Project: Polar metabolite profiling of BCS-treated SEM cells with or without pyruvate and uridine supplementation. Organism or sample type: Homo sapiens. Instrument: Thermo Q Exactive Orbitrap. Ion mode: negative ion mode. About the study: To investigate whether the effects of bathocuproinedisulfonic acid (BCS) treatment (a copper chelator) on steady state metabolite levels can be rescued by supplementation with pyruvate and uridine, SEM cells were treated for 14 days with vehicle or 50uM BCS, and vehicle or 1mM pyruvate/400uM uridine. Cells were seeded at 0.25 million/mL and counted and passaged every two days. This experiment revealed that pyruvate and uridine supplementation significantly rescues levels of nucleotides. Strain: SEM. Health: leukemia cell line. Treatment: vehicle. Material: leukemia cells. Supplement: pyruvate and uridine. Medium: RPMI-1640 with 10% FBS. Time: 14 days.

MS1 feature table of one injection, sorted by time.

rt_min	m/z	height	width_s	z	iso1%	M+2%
1.74	417.769	6.8e4	3	-	-	-
1.75	883.540	1.4e6	7	1	47	-
1.75	750.550	1.0e6	13	-	-	-
1.75	760.519	1.0e6	7	1	30	-
1.75	183.011	8.7e5	9	-	-	-
1.75	786.534	7.9e5	7	1	57	-
1.75	749.194	7.5e5	9	-	-	-
1.75	861.556	6.4e5	7	-	-	-
1.75	748.531	6.3e5	13	-	-	-
1.75	863.571	6.2e5	9	1	52	-
1.75	323.169	4.5e5	9	-	-	-
1.75	626.274	4.4e5	7	1	41	-
1.75	434.309	4.2e5	6	-	-	-
1.75	265.148	3.8e5	9	-	-	-
1.75	328.286	3.8e5	8	-	-	-
1.75	911.569	3.8e5	6	-	-	-
1.75	298.943	3.6e5	6	-	-	-
1.75	913.585	2.7e5	6	-	-	-
1.75	776.560	2.6e5	9	-	-	-
1.75	282.280	2.6e5	7	-	-	-
1.75	473.282	2.4e5	6	-	-	-
1.75	98.509	2.0e5	6	-	-	-
1.77	438.991	6.7e5	6	-	-	-
1.77	284.259	1.3e6	6	-	-	-
1.77	735.175	1.1e6	9	-	-	-
1.77	764.528	8.2e5	10	1	45	-
1.77	281.249	8.1e5	10	-	-	-
1.77	721.160	8.0e5	9	-	-	-
1.77	722.516	6.6e5	10	1	46	-
1.77	742.542	5.8e5	15	1	64	-
1.77	309.153	5.8e5	10	-	-	-
1.77	394.007	4.9e5	9	-	-	-
1.77	269.248	4.4e5	9	-	-	-
1.77	341.179	2.8e5	3	-	-	-
1.77	536.504	2.6e5	8	-	-	-
1.77	716.526	2.5e5	6	-	-	-
1.79	339.165	2.0e5	10	-	-	-
1.80	871.596	4.1e5	15	-	-	-
1.80	325.151	2.4e5	10	-	-	-
1.80	277.144	2.2e5	13	-	-	-
1.82	423.056	1.5e6	10	-	-	-
1.82	378.967	1.5e6	6	-	-	-
1.82	265.029	1.4e6	9	-	-	-
1.82	379.047	1.1e6	10	-	-	-
1.82	447.135	1.0e6	8	1	25	-
1.82	426.997	9.6e5	7	-	-	-
1.82	259.984	8.0e5	10	-	-	-
1.82	423.043	7.3e5	13	-	-	-
1.82	382.999	6.4e5	8	-	-	-
1.82	379.072	6.2e5	12	-	-	-
1.82	225.010	4.1e5	7	-	-	-
1.82	337.012	2.9e5	10	-	-	-
1.82	276.987	1.5e6	9	1	17	-
1.82	227.202	1.1e6	9	-	-	-
1.82	821.578	1.0e6	21	1	46	-
1.82	868.576	7.5e5	12	1	53	-
1.82	185.969	7.0e5	12	-	-	-
1.82	842.562	6.3e5	10	-	-	-
1.82	751.553	5.6e5	12	-	-	-
1.82	410.978	5.3e5	10	-	-	-
1.82	295.137	5.2e5	9	-	-	-
1.82	815.031	4.8e5	9	-	-	-
1.82	179.017	4.7e5	9	-	-	-
1.82	736.178	4.7e5	9	-	-	-
1.82	485.991	3.5e5	10	-	-	-
1.82	150.014	3.1e5	7	-	-	-
1.82	334.001	3.1e5	12	-	-	-
1.82	289.980	2.4e5	5	-	-	-
1.84	426.988	7.5e5	9	-	-	-
1.85	391.024	1.6e6	7	-	-	-
1.85	336.327	1.3e6	7	1	16	-
1.85	94.114	1.1e6	7	-	-	-
1.85	336.020	9.1e5	9	-	-	-
1.85	257.990	9.1e5	5	-	-	-
1.85	870.592	8.6e5	16	-	-	-
1.85	151.981	8.1e5	10	-	-	-
1.85	318.998	8.1e5	6	-	-	-
1.85	420.033	8.1e5	7	-	-	-
1.85	305.019	7.6e5	8	-	-	-
1.85	168.966	7.5e5	10	-	-	-
1.85	94.753	7.4e5	9	-	-	-
1.85	744.557	6.9e5	37	-	-	-
1.85	105.751	6.9e5	9	-	-	-
1.85	123.999	6.7e5	9	-	-	-
1.85	422.764	6.7e5	6	-	-	-
1.85	241.217	5.1e5	9	-	-	-
1.85	844.577	4.8e5	9	-	-	-
1.85	363.978	4.4e5	9	-	-	-
1.85	289.024	4.1e5	8	-	-	-
1.85	122.991	4.0e5	10	-	-	-
1.85	135.986	3.9e5	7	-	-	-
1.85	239.129	3.7e5	6	-	-	-
1.85	878.977	3.5e5	9	-	-	-
1.85	388.156	3.4e5	7	-	-	-
1.85	277.181	3.3e5	7	-	-	-
1.85	94.113	3.2e5	9	-	-	-
1.85	266.032	3.2e5	7	-	-	-
1.85	279.160	2.5e5	5	-	-	-
1.85	106.995	2.2e5	9	-	-	-
1.85	327.163	2.0e5	10	-	-	-
1.85	486.940	1.8e5	8	-	-	-
1.85	230.994	1.5e5	7	-	-	-
1.87	224.002	1.2e6	9	-	-	-
1.87	394.965	7.3e5	13	-	-	-
1.87	423.229	5.7e5	6	-	-	-
1.87	290.990	5.7e5	8	-	-	-
1.87	229.986	3.0e5	8	-	-	-
1.87	271.228	2.7e5	7	-	-	-
1.87	316.011	1.9e5	10	-	-	-
1.87	792.544	1.2e6	10	1	38	-
1.87	848.608	1.0e6	22	1	49	-
1.87	798.253	1.0e6	6	1	44	-
1.87	818.559	7.5e5	13	1	37	-
1.87	257.981	5.0e5	7	-	-	-
1.87	832.987	3.8e5	6	-	-	-
1.87	506.978	3.2e5	12	-	-	-
1.87	269.212	3.0e5	6	-	-	-
1.87	248.080	3.0e5	8	-	-	-
1.87	843.565	2.2e5	10	-	-	-
1.87	699.501	1.6e5	5	-	-	-
1.87	223.134	1.4e5	8	-	-	-
1.89	393.022	9.0e5	9	-	-	-
1.90	199.170	1.3e6	12	1	12	-
1.90	212.002	9.7e5	9	-	-	-
1.90	193.008	6.2e5	13	-	-	-
1.90	234.064	5.3e5	11	-	-	-
1.90	528.272	2.4e5	6	-	-	-
1.90	395.165	2.3e5	9	-	-	-
1.90	386.074	1.8e5	6	-	-	-
1.90	338.106	1.8e5	3	-	-	-
1.90	243.196	1.3e5	4	-	-	-
1.91	349.978	8.1e5	10	-	-	-
1.91	257.176	1.9e5	6	-	-	-
1.91	505.970	1.8e5	6	-	-	-
1.92	456.973	1.3e6	10	1	22	37
1.92	239.060	3.7e5	10	-	-	-
1.92	251.483	3.6e5	11	-	-	-
1.92	861.619	2.4e5	10	-	-	-
1.92	252.481	2.1e5	6	-	-	-
1.92	345.099	2.0e5	7	-	-	-
1.92	616.474	1.9e5	11	1	47	-
1.92	241.181	1.5e5	6	-	-	-
1.92	210.023	1.4e5	12	-	-	-
1.92	273.478	1.1e5	6	-	-	-
1.92	577.993	7.5e4	9	-	-	-
1.92	241.055	6.7e4	3	-	-	-
1.94	269.139	5.4e5	7	-	-	-
1.94	503.972	3.3e5	9	-	-	-
1.94	267.160	1.4e5	6	-	-	-
1.94	606.991	9.6e4	6	-	-	-
1.94	75.009	1.2e6	43	-	-	-
1.94	258.007	7.6e5	6	-	-	-
1.94	185.155	6.9e5	10	1	15	-
1.94	639.901	4.4e5	10	-	-	-
1.94	210.041	3.4e5	13	-	-	-
1.94	249.150	2.9e5	14	-	-	-
1.94	402.021	1.3e5	3	-	-	-
1.94	255.160	1.3e5	5	-	-	-
1.94	299.202	1.1e5	4	-	-	-
1.94	307.155	9.5e4	9	-	-	-
1.94	197.155	8.0e4	12	-	-	-
1.94	275.165	6.8e4	6	-	-	-
1.96	575.995	2.1e5	7	-	-	-
1.96	240.033	1.4e5	6	-	-	-
1.96	378.023	9.4e4	4	-	-	-
1.97	763.566	1.3e6	13	1	48	-
1.97	860.616	5.0e5	12	-	-	-
1.97	205.160	2.9e5	15	-	-	-
1.97	499.099	2.3e5	9	1	24	-
1.97	253.144	2.2e5	9	-	-	-
1.97	227.165	1.5e5	8	-	-	-
1.97	329.103	1.5e5	9	-	-	-
1.97	515.990	1.3e5	6	-	-	-
1.97	874.623	9.8e4	13	-	-	-
1.97	96.977	9.1e4	48	-	-	-
1.97	776.565	8.4e4	13	-	-	-
1.97	717.530	6.6e4	9	-	-	-
1.99	226.181	3.6e5	9	1	19	-
1.99	295.987	9.7e4	7	-	-	-
1.99	332.984	3.3e5	10	1	15	-
1.99	376.973	2.9e5	7	1	17	-
1.99	213.150	2.2e5	9	-	-	-
1.99	209.155	1.4e5	9	-	-	-
1.99	500.277	1.4e5	9	1	32	-
1.99	229.144	1.4e5	7	-	-	-
1.99	270.171	1.3e5	7	-	-	-
1.99	187.134	1.1e5	13	-	-	-
1.99	169.123	9.2e4	21	-	-	-
1.99	179.995	9.0e4	7	-	-	-
1.99	477.080	8.5e4	8	1	43	-
1.99	806.560	8.1e4	12	-	-	-
1.99	250.144	7.3e4	42	-	-	-
1.99	478.293	7.3e4	9	-	-	-
1.99	235.134	6.7e4	7	-	-	-
2.01	346.051	1.2e6	8	1	16	-
2.01	262.064	2.6e5	7	1	15	38
2.01	227.038	9.2e4	6	-	-	-
2.01	386.934	6.6e4	9	-	-	-
2.02	302.061	6.5e5	8	1	18	-
2.02	138.002	2.2e5	10	-	-	-
2.02	123.015	8.0e4	7	-	-	-
2.02	183.139	7.9e4	12	-	-	-
2.02	288.994	7.8e4	6	-	-	-
2.04	498.289	7.7e5	7	1	28	-
2.04	287.223	7.1e4	13	-	-	-
2.04	212.012	1.2e6	7	1	9	31
2.04	270.207	8.9e5	7	1	17	-
2.04	354.962	5.6e5	9	1	14	34
2.04	149.010	2.1e5	9	-	-	-
2.04	480.309	1.7e5	8	1	28	-
2.04	153.092	1.6e5	10	-	-	-
2.04	303.948	1.4e5	6	-	-	-
2.04	149.097	1.1e5	9	-	-	-
2.04	249.170	9.9e4	14	-	-	-
2.04	437.267	9.7e4	8	-	-	-
2.04	240.160	9.6e4	10	-	-	-
2.04	485.084	8.5e4	9	-	-	-
2.04	970.726	8.3e4	12	-	-	-
2.04	411.160	6.6e4	6	-	-	-
2.04	126.011	6.5e4	6	-	-	-
2.06	584.358	4.3e5	10	1	32	7
2.06	221.082	2.8e5	7	-	-	-
2.06	582.342	1.5e5	9	1	31	-
2.06	449.048	1.1e5	9	1	38	-
2.06	301.011	1.1e5	9	-	-	-
2.06	483.259	7.1e4	16	-	-	-
2.07	201.113	4.1e5	9	-	-	-
2.07	177.092	3.2e5	9	-	-	-
2.07	745.561	2.4e5	40	-	-	-
2.07	318.968	2.0e5	9	-	-	-
2.07	166.040	1.9e5	10	-	-	-
2.07	199.134	1.7e5	15	-	-	-
2.07	323.035	1.5e5	7	1	24	-
2.07	362.957	1.1e5	9	-	-	-
2.07	778.579	7.9e4	16	-	-	-
2.07	256.155	7.7e4	7	-	-	-
2.07	298.075	6.5e4	6	-	-	-
2.09	279.044	4.2e5	7	1	9	-
2.09	471.069	1.5e5	9	-	-	-
2.09	229.959	1.5e5	12	-	-	-
2.09	364.990	9.7e4	7	-	-	-
2.09	482.254	2.7e5	15	2	55	-
2.09	215.165	1.2e5	10	-	-	-
2.09	211.098	1.0e5	16	-	-	-
2.09	125.097	9.3e4	12	-	-	-
2.09	282.021	8.9e4	6	-	-	-
2.09	291.097	8.4e4	6	-	-	-
2.09	255.114	7.8e4	6	-	-	-
2.11	344.027	4.3e5	6	1	15	5
2.11	556.327	2.7e5	9	1	29	7
2.12	214.018	3.1e5	7	-	-	-
2.12	256.192	2.8e5	7	1	12	-
2.12	170.985	1.3e5	7	-	-	-
2.12	378.023	1.3e5	7	-	-	-
2.12	168.984	1.1e5	6	-	-	-
2.12	155.071	9.7e4	60	-	-	-
2.12	263.023	9.5e4	7	-	-	-
2.14	214.181	2.4e5	7	-	-	-
2.14	307.112	1.4e5	6	1	21	-
2.14	169.098	8.3e4	21	-	-	-
2.14	127.113	7.9e4	7	-	-	-
2.14	213.077	7.0e4	6	-	-	-
2.16	349.992	8.8e4	7	-	-	-
2.17	393.981	8.5e5	7	1	13	-
2.17	197.996	7.9e5	9	1	10	30
2.17	224.039	2.9e5	7	1	13	-
2.17	185.118	2.3e5	22	-	-	-
2.17	285.218	2.3e5	6	1	18	-
2.17	136.040	2.1e5	12	-	-	-
2.17	272.062	2.1e5	7	1	17	-
2.17	141.092	1.5e5	12	-	-	-
2.17	154.006	1.4e5	9	-	-	-
2.17	268.028	1.4e5	6	-	-	-
2.17	465.018	1.3e5	7	-	-	-
2.17	213.023	1.2e5	7	-	-	-
2.17	135.971	1.1e5	24	-	-	-
2.17	289.932	1.1e5	6	-	-	-
2.17	348.001	8.6e4	13	-	-	-
2.17	113.061	8.0e4	18	-	-	-
2.17	199.983	6.7e4	15	-	-	-
2.19	438.991	3.8e5	7	-	-	-
2.19	264.159	1.9e5	10	1	16	-
2.19	321.001	1.2e5	6	1	11	-
2.19	182.038	4.9e5	9	-	-	-
2.19	184.017	2.1e5	7	-	-	-
2.19	225.149	1.9e5	6	-	-	-
2.19	182.009	1.8e5	12	-	-	-
2.19	243.174	1.6e5	6	-	-	-
2.19	184.035	1.4e5	7	-	-	-
2.19	196.007	1.2e5	6	-	-	-
2.19	233.039	9.2e4	6	-	-	-
2.19	241.192	9.0e4	6	-	-	-
2.19	103.040	8.7e4	9	-	-	-
2.19	145.123	8.5e4	10	-	-	-
2.19	197.082	7.3e4	10	-	-	-
2.19	93.019	7.0e4	19	-	-	-
2.19	521.993	6.9e4	6	-	-	-
2.19	139.076	6.9e4	9	-	-	-
2.22	448.307	7.7e5	9	1	32	7
2.22	312.055	6.2e5	7	1	13	5
2.22	295.898	4.9e5	9	1	8	35
2.22	413.063	4.3e5	6	1	17	8
2.22	366.063	3.6e5	6	1	23	-
2.22	322.073	2.4e5	6	1	17	-
2.22	155.108	1.3e5	19	-	-	-
2.22	159.103	1.3e5	22	-	-	-
2.22	268.073	9.3e4	4	-	-	-
2.22	112.988	8.7e4	12	-	-	-
2.22	369.073	8.1e4	7	-	-	-
2.22	260.493	8.0e4	7	-	-	-
2.24	681.047	1.2e5	6	1	38	-
2.24	268.064	2.3e5	6	1	18	-
2.24	536.044	1.1e5	6	-	-	-
2.24	155.018	7.7e4	6	-	-	-
2.24	187.061	7.3e4	16	-	-	-
2.27	561.969	2.9e5	7	1	20	-
2.27	468.953	2.0e5	5	-	-	-
2.27	149.993	2.0e5	10	-	-	-
2.27	185.028	1.8e5	9	-	-	-
2.27	145.087	1.7e5	10	-	-	-
2.27	514.284	1.3e5	6	1	32	-
2.27	178.928	1.3e5	15	-	-	-
2.27	412.973	9.7e4	6	-	-	-
2.27	285.995	9.0e4	9	-	-	-
2.27	111.045	6.7e4	13	-	-	-
2.29	547.952	6.4e5	6	1	20	-
2.29	318.985	2.2e5	6	1	14	-
2.29	171.103	7.1e5	16	1	15	-
2.29	178.983	2.6e5	9	-	-	-
2.29	449.048	2.2e5	6	1	36	-
2.29	150.020	1.8e5	7	-	-	-
2.29	525.963	1.7e5	4	1	23	-
2.29	381.092	1.5e5	4	-	-	-
2.29	139.023	1.3e5	9	-	-	-
2.29	112.985	1.1e5	10	-	-	-
2.29	215.092	1.1e5	7	-	-	-
2.29	187.134	1.0e5	7	-	-	-
2.29	355.224	9.3e4	4	-	-	-
2.29	274.000	7.5e4	6	-	-	-
2.29	149.991	6.9e4	7	-	-	-
2.29	250.054	6.5e4	4	-	-	-
2.31	480.975	1.2e6	3	1	19	33
2.31	434.022	2.7e5	4	-	-	-
2.31	336.996	2.2e5	6	-	-	-
2.31	241.084	1.6e5	4	-	-	-
2.31	220.025	1.5e5	4	-	-	-
2.31	423.965	1.3e5	6	-	-	-
2.31	582.974	8.6e4	4	-	-	-
2.32	126.996	1.1e6	6	-	-	-
2.32	197.012	6.0e5	7	-	-	-
2.32	183.103	5.4e5	7	-	-	-
2.32	178.009	5.3e5	6	-	-	-
2.32	221.999	5.3e5	6	-	-	-
2.32	133.012	5.0e5	6	-	-	-
2.32	162.014	5.0e5	6	-	-	-
2.32	207.012	4.8e5	7	-	-	-
2.32	157.087	4.0e5	16	-	-	-
2.32	191.005	3.9e5	6	-	-	-
2.32	256.155	3.7e5	4	1	14	-
2.32	110.991	3.6e5	6	-	-	-
2.32	254.013	3.5e5	4	-	-	-
2.32	189.002	3.4e5	6	-	-	-
2.32	237.124	3.2e5	32	-	-	-
2.32	120.004	3.2e5	6	-	-	-
2.32	443.038	3.1e5	4	1	19	-
2.32	163.076	2.7e5	7	-	-	-
2.32	146.025	2.6e5	10	-	-	-
2.32	563.990	2.6e5	4	1	26	-
2.32	175.010	2.5e5	6	-	-	-
2.32	122.025	2.5e5	15	-	-	-
2.32	219.023	2.5e5	6	-	-	-
2.32	545.973	2.0e5	4	1	13	-
2.32	302.990	1.9e5	4	-	-	-
2.32	149.006	1.9e5	6	-	-	-
2.32	126.986	1.7e5	7	-	-	-
2.32	301.974	1.7e5	7	-	-	-
2.32	154.087	1.7e5	4	-	-	-
2.32	540.033	1.5e5	3	-	-	-
2.32	123.009	1.5e5	9	-	-	-
2.32	193.992	1.4e5	7	-	-	-
2.32	270.044	1.2e5	4	-	-	-
2.32	285.126	1.2e5	4	-	-	-
2.32	351.003	1.2e5	3	-	-	-
2.32	173.082	1.1e5	16	-	-	-
2.32	148.945	1.1e5	16	-	-	-
2.32	425.081	1.1e5	6	-	-	-
2.32	581.925	1.0e5	4	-	-	-
2.32	257.139	8.2e4	4	-	-	-
2.32	227.165	8.0e4	4	-	-	-
2.32	279.233	7.8e4	4	-	-	-
2.32	301.165	7.5e4	4	-	-	-
2.32	133.087	7.4e4	6	-	-	-
2.32	245.039	7.3e4	7	-	-	-
2.32	527.972	6.8e4	6	-	-	-
2.32	334.050	6.6e4	3	-	-	-
2.34	381.001	3.4e5	6	1	25	-
2.34	398.230	3.0e5	4	1	19	-
2.34	421.017	1.6e5	4	-	-	-
2.34	232.024	1.5e5	3	-	-	-
2.34	471.991	1.5e5	4	-	-	-
